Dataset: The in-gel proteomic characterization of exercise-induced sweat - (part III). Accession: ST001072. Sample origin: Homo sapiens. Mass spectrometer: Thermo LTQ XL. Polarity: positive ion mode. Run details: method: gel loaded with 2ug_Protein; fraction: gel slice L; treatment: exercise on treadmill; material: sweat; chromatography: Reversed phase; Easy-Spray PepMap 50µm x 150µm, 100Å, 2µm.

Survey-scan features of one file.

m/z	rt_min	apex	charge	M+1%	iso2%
665.680	31.86	4.5e6	3	107	-
677.351	31.86	1.3e6	2	72	-
741.434	31.86	1.2e6	1	35	8
998.017	31.86	8.2e5	2	115	-
791.901	31.86	7.4e5	2	83	-
711.886	31.86	7.4e5	2	68	-
865.900	31.86	3.5e5	2	79	-
876.954	31.86	3.4e5	2	85	-
854.518	31.86	2.9e5	1	47	-
659.677	31.86	2.0e5	3	99	-
953.587	31.86	1.9e5	1	37	-
470.186	31.86	1.7e5	-	-	-
413.238	31.86	1.6e5	-	-	-
1009.007	31.86	1.6e5	1	79	46
1010.498	31.86	1.5e5	-	-	-
1422.765	31.86	1.4e5	1	74	-
528.269	31.86	1.3e5	3	82	-
367.233	31.86	1.3e5	-	-	-
1024.623	31.86	1.3e5	-	-	-
371.221	31.86	1.3e5	-	-	-
1193.509	31.86	1.1e5	3	187	-
1017.492	31.86	1.0e5	-	-	-
573.268	31.86	1.0e5	-	-	-
584.971	31.86	1.0e5	3	89	-
399.150	31.86	9.9e4	-	-	-
644.382	31.86	9.6e4	-	-	-
531.298	31.86	9.2e4	-	-	-
673.665	31.86	8.9e4	-	-	-
569.255	31.86	8.6e4	-	-	-
385.243	31.86	8.4e4	-	-	-
1325.713	31.86	8.2e4	-	-	-
402.987	31.86	8.0e4	-	-	-
395.228	31.86	7.6e4	-	-	-
670.352	31.97	3.5e5	3	96	-
963.934	31.97	9.1e4	2	95	-
731.396	32.09	2.7e6	3	115	-
913.903	32.09	6.2e5	2	88	-
693.701	32.09	2.7e5	3	113	-
1096.592	32.09	2.1e5	2	108	-
1070.570	32.09	1.5e5	1	47	-
991.522	32.09	1.1e5	-	-	-
1040.050	32.09	1.1e5	2	100	-
1339.707	32.09	1.0e5	-	-	-
926.920	32.09	8.4e4	-	-	-
941.922	32.34	1.3e6	2	99	-
899.907	32.34	1.4e5	2	90	-
955.938	32.57	1.7e7	2	101	-
777.386	32.57	2.5e6	1	38	8
637.627	32.57	1.6e6	3	85	-
966.927	32.57	1.2e6	2	95	-
690.354	32.57	9.0e5	1	28	6
890.470	32.57	8.1e5	1	46	11
1450.695	32.57	6.5e5	1	76	28
876.424	32.57	6.4e5	-	-	-
974.910	32.57	5.8e5	2	107	-
390.143	32.57	5.4e5	1	17	-
447.254	32.57	5.2e5	1	17	-
1021.404	32.57	4.5e5	1	38	21
461.179	32.57	3.9e5	1	17	-
1163.584	32.57	3.9e5	1	46	24
1521.732	32.57	3.7e5	1	80	46
1003.553	32.57	3.1e5	1	63	-
1134.489	32.57	2.7e5	1	50	19
908.321	32.57	2.7e5	1	41	-
633.333	32.57	2.7e5	1	40	-
567.747	32.57	2.6e5	2	71	-
748.290	32.57	2.5e5	1	30	-
977.920	32.57	2.4e5	2	133	-
1292.626	32.57	2.4e5	1	71	38
619.248	32.57	2.1e5	-	-	-
1911.870	32.57	2.1e5	-	-	-
946.933	32.57	1.7e5	2	67	-
1393.673	32.57	1.6e5	1	82	37
518.201	32.57	1.5e5	-	-	-
511.205	32.57	1.3e5	2	35	-
611.263	32.57	1.2e5	2	48	-
985.901	32.57	1.2e5	2	100	-
832.407	32.57	1.2e5	2	88	-
1592.769	32.57	1.2e5	1	78	52
730.280	32.57	1.2e5	-	-	-
982.393	32.57	1.2e5	2	191	-
988.397	32.57	1.1e5	2	88	-
761.368	32.57	1.0e5	2	97	-
454.664	32.57	1.0e5	-	-	-
650.610	32.57	8.8e4	3	110	-
993.885	32.57	8.8e4	2	65	-
796.887	32.57	8.6e4	2	111	-
601.238	32.57	7.7e4	-	-	-
390.233	32.57	7.5e4	-	-	-
734.340	32.68	9.1e4	-	-	-
1016.419	32.92	2.3e5	2	109	-
687.356	33.05	1.5e6	2	79	-
818.418	33.05	1.2e6	2	89	-
844.412	33.05	5.2e5	-	-	-
1012.600	33.05	3.9e5	1	61	19
1373.705	33.05	1.8e5	1	79	-
698.347	33.05	1.3e5	2	68	-
706.329	33.05	9.0e4	2	49	-
736.067	33.05	8.1e4	3	93	-
812.859	33.17	2.8e5	2	87	-
559.798	33.17	1.2e5	-	-	-
560.049	33.17	8.4e4	-	-	-
738.038	33.44	9.7e6	1	10	-
738.372	33.44	6.2e6	-	-	-
738.706	33.44	2.7e6	-	-	-
1107.055	33.44	1.3e6	-	-	-
991.517	33.44	8.2e5	-	-	-
914.473	33.44	1.2e5	-	-	-
612.275	33.44	8.7e4	-	-	-
1031.935	33.54	6.4e5	2	97	-
742.375	33.66	2.9e6	3	118	-
883.892	33.66	1.6e6	2	88	-
934.498	33.66	1.6e5	-	-	-
763.876	33.66	1.3e5	2	69	-
866.392	33.77	1.9e5	2	82	-
747.047	33.77	1.5e5	3	122	-
773.413	33.77	8.4e4	-	-	-
897.909	33.87	2.0e7	2	91	-
988.499	33.87	3.3e6	2	105	-
777.386	33.87	1.8e6	1	38	-
890.471	33.87	7.9e5	1	46	13
690.355	33.87	6.2e5	1	39	-
908.898	33.87	5.7e5	2	102	-
1003.554	33.87	5.3e5	1	42	16
905.346	33.87	3.9e5	1	32	11
889.407	33.87	3.8e5	2	55	-
447.254	33.87	3.8e5	1	15	-
888.442	33.87	3.8e5	-	-	-
1018.430	33.87	3.5e5	1	54	-
1794.810	33.87	3.2e5	1	87	48
792.263	33.87	3.0e5	-	-	-
916.881	33.87	2.9e5	2	97	-
910.388	33.87	2.6e5	2	64	-
919.890	33.87	2.0e5	2	98	-
924.866	33.87	1.9e5	2	56	-
633.333	33.87	1.8e5	1	31	-
598.941	33.87	1.6e5	3	82	-
862.389	33.87	1.4e5	1	24	-
1007.472	33.87	1.4e5	-	-	-
777.893	33.87	1.2e5	1	34	-
877.352	33.87	1.1e5	-	-	-
928.373	33.87	9.1e4	-	-	-
924.364	33.87	9.0e4	-	-	-
764.267	33.87	8.9e4	-	-	-
883.427	33.87	7.6e4	3	116	-
721.322	33.97	6.6e5	2	68	-
643.786	33.97	1.9e5	-	-	-
958.391	34.08	7.2e5	2	106	-
683.686	34.08	8.7e4	3	94	-
740.739	34.21	1.0e5	3	75	-
914.399	34.46	8.0e4	-	-	-
974.909	34.84	1.3e5	2	60	-
993.498	34.98	2.4e5	2	144	-
573.817	34.98	9.9e4	-	-	-
767.061	35.23	2.5e5	3	174	-
1013.956	35.23	2.1e5	2	122	-
977.495	35.23	8.1e4	-	-	-
1043.514	35.36	9.2e5	2	109	-
971.470	35.36	5.0e5	-	-	-
740.399	35.36	1.3e5	2	83	-
1092.510	35.36	8.5e4	2	124	-
868.427	35.64	4.8e5	1	19	-
868.927	35.64	2.4e5	-	-	-
805.924	35.78	4.4e6	2	87	-
1038.580	35.78	4.4e5	-	-	-
357.248	35.78	2.9e5	-	-	-
630.149	35.78	2.4e5	-	-	-
413.238	35.78	1.3e5	-	-	-
573.268	35.78	1.3e5	-	-	-
714.812	35.78	8.0e4	2	66	-
1079.015	35.89	3.6e6	2	113	-
608.659	35.89	5.7e5	3	107	-
912.485	35.89	5.4e5	2	128	-
964.471	35.89	5.4e5	1	47	-
642.385	35.89	5.2e5	-	-	-
1193.559	35.89	4.6e5	1	54	-
1003.554	35.89	4.1e5	1	22	-
976.462	35.89	4.0e5	3	164	-
629.748	35.89	3.9e5	-	-	-
629.949	35.89	3.2e5	-	-	-
780.430	35.89	2.5e5	-	-	-
1088.030	35.89	2.4e5	-	-	-
1097.988	35.89	2.4e5	-	-	-
719.678	35.89	2.1e5	-	-	-
629.548	35.89	2.0e5	1	28	-
913.990	35.89	1.6e5	-	-	-
786.934	35.89	1.4e5	-	-	-
609.662	35.89	1.3e5	-	-	-
787.185	35.89	1.1e5	-	-	-
959.388	35.89	8.4e4	2	84	-
989.511	36.01	2.2e5	-	-	-
949.486	36.01	9.3e4	-	-	-
1048.552	36.01	8.1e4	-	-	-
708.870	36.15	2.3e5	-	-	-
708.619	36.15	1.6e5	2	126	-
944.825	36.15	1.6e5	-	-	-
945.158	36.15	1.2e5	-	-	-
963.688	36.28	1.2e5	2	129	-
957.432	36.28	9.2e4	-	-	-
963.437	36.28	9.1e4	2	172	-
